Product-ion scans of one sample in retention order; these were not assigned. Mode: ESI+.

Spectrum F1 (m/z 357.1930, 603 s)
184.8665 63
289.1273 19
355.1781 63
357.1927 100

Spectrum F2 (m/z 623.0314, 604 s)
351.9510 9
393.9619 17
413.9703 10
455.9810 16
475.9895 15
477.9844 33
540.0032 86
541.0076 8
558.0135 34
623.0309 100

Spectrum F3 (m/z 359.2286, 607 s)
90.9407 9
158.9370 7
184.8645 6
197.1117 5
219.1149 5
299.1465 5
357.1890 15
359.2306 100

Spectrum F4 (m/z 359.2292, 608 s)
147.0920 4
158.0837 5
159.0941 4
184.8657 17
187.1228 4
357.1938 18
359.2301 100

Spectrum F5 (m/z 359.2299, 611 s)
80.9109 7
91.0214 8
184.8634 8
315.1789 5
357.1918 26
359.2303 100

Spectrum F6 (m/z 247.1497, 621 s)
76.8953 6
107.0294 10
122.0523 5
124.0572 100
135.9403 9
148.0609 27
165.0857 7
189.0931 9

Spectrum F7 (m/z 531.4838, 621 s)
90.9435 7
158.9375 28
184.8677 3
226.9320 15
262.9130 2
319.1378 3
378.9748 3
381.7970 2
531.4822 100

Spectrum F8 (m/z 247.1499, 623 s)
80.9107 14
124.0573 100
125.0599 6
135.9417 10
145.9390 6
148.0600 28
165.0860 5
184.8641 5
189.0946 8
231.8741 6

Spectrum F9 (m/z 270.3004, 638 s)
126.0412 4
174.9689 4
186.1995 26
187.2048 6
204.0434 4
226.2353 15
270.3000 100

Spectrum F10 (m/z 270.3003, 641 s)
102.0977 5
186.1981 35
187.2069 5
226.2312 10
254.2318 4
268.2471 7
270.3003 100

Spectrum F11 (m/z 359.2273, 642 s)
90.9417 10
145.0735 4
157.0798 4
158.9383 8
357.1591 7
357.1942 18
359.2281 100

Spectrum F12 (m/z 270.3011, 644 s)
184.1825 6
186.1987 28
189.0896 5
226.2315 6
270.3000 100

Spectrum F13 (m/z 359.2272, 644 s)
90.9423 23
158.9381 9
226.9342 6
299.1469 5
357.1935 32
359.2257 100

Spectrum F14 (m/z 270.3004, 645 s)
102.0922 3
184.1847 3
186.1998 26
226.2337 5
230.1252 4
270.3003 100

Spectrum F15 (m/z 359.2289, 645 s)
82.9095 4
90.9420 12
132.9559 4
158.9368 9
165.0656 3
226.9333 4
301.1625 4
301.2092 3
357.1919 30
359.2292 100

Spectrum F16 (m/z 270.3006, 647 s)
105.0377 4
186.1987 37
187.2024 6
204.0413 4
214.1588 4
226.2337 14
227.2392 3
268.2639 3
270.3015 100

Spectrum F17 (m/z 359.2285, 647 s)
90.9420 26
158.9390 12
226.9340 8
357.1498 8
357.1924 26
359.2275 100

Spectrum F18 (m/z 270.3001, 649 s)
142.1316 4
157.0836 3
158.1647 4
184.1806 4
186.1991 40
187.2039 6
226.2316 17
270.3003 100

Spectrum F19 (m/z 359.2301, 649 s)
90.9417 19
139.0872 6
183.0929 5
222.9549 7
223.0762 5
226.9356 8
357.1917 20
359.2275 100

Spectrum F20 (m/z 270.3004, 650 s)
83.0508 5
111.0873 5
132.9609 7
184.1850 7
186.1988 53
187.2040 13
226.2349 20
227.2399 7
268.2474 5
270.3005 100

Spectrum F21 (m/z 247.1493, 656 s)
80.9111 6
83.0247 11
124.0574 100
125.0596 11
135.9431 6
148.0603 26
165.0886 11
187.0723 8
191.1295 6
206.1370 5

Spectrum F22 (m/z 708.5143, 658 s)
439.1966 11
495.2617 70
496.2649 27
551.3276 100
552.3286 36
607.3910 88
608.3957 41
663.4551 73
664.4572 33
665.4621 13

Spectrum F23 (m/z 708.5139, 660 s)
439.1950 13
495.2621 74
496.2650 21
551.3257 92
552.3287 36
607.3912 100
608.3947 39
609.3995 8
663.4544 64
664.4573 34

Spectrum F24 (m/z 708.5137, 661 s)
439.1971 13
495.2622 78
496.2671 27
551.3265 96
552.3303 39
607.3907 100
608.3938 42
663.4548 74
664.4573 36
665.4619 8

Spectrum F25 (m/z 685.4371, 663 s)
685.4370 100

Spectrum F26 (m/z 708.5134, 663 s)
439.1962 19
495.2614 91
496.2638 32
551.3267 100
552.3301 34
607.3904 96
608.3936 38
663.4541 77
664.4577 34
665.4607 7

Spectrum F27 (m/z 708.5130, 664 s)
439.1965 17
495.2619 96
496.2651 24
551.3263 100
552.3294 38
607.3898 82
608.3946 38
663.4548 74
664.4571 34
665.4589 10

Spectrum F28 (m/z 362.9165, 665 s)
90.9416 100
109.0663 6
158.9385 71
170.0015 5
226.9337 38
295.0723 6
360.2357 17
361.1401 10
361.1934 12
361.2166 13

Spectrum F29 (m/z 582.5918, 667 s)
281.2807 25
282.2647 100
283.2679 19
299.2920 42
300.2951 8
537.5333 17
538.5364 6

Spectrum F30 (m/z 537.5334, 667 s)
200.9306 2
281.2813 12
282.2642 100
283.2682 19
299.2915 21
300.2966 4
537.5284 3

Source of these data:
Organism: Sarcophyton glaucum
Acquired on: maXis
Preparation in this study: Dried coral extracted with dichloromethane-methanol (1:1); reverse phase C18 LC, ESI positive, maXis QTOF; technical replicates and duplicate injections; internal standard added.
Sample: method: C18 reverse phase, ESI positive, maXis; extract: dichloromethane-methanol (1:1); setting: KB Channel; latitude and longitude as deposited: 7.31 N, 134.52 E; strain: S. glaucum clade D; material: soft coral crude extract
Study: Sarcophyton coral samples from Palau
Keywords: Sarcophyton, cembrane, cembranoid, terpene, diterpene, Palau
